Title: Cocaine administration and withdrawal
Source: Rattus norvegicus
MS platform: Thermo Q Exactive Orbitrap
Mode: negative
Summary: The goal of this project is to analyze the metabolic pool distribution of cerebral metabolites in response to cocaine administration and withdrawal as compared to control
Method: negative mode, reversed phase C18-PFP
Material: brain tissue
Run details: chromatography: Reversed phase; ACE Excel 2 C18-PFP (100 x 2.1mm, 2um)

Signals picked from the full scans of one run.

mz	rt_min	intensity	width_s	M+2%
507.5	6.19	5.9e3	4	-
843.5	6.19	5.5e3	5	-
901.6	6.20	2.8e4	5	-
698.6	6.20	2.7e4	8	-
943.6	6.20	1.8e4	4	-
826.5	6.20	1.5e4	12	-
974.9	6.20	1.1e4	6	-
653.4	6.20	1.0e4	8	-
322.5	6.20	8.3e3	4	-
922.3	6.20	6.7e3	1	-
701.5	6.20	5.8e3	5	-
651.8	6.20	5.6e3	5	-
897.2	6.21	3.8e4	7	-
865.2	6.21	2.6e4	6	-
900.3	6.21	1.6e4	3	-
748.7	6.21	1.1e4	4	-
858.9	6.21	1.1e4	8	-
826.0	6.21	1.1e4	9	-
870.5	6.21	8.5e3	5	-
686.0	6.21	8.4e3	4	-
697.9	6.21	6.2e3	4	-
900.9	6.21	3.1e4	7	-
927.5	6.21	2.2e4	8	-
968.9	6.21	2.1e4	4	-
919.1	6.21	1.8e4	3	-
822.6	6.21	1.7e4	4	-
883.3	6.21	1.6e4	8	-
994.3	6.21	1.2e4	8	-
828.6	6.21	1.2e4	6	-
776.8	6.21	8.3e3	5	-
867.4	6.21	7.5e3	8	-
731.9	6.21	7.3e3	3	-
836.4	6.22	2.3e4	2	-
885.5	6.22	2.2e4	9	-
398.8	6.22	2.2e4	2	-
354.9	6.22	2.2e4	2	-
971.9	6.22	1.7e4	9	-
372.9	6.22	1.6e4	3	-
699.6	6.22	1.5e4	7	-
957.8	6.22	1.5e4	3	-
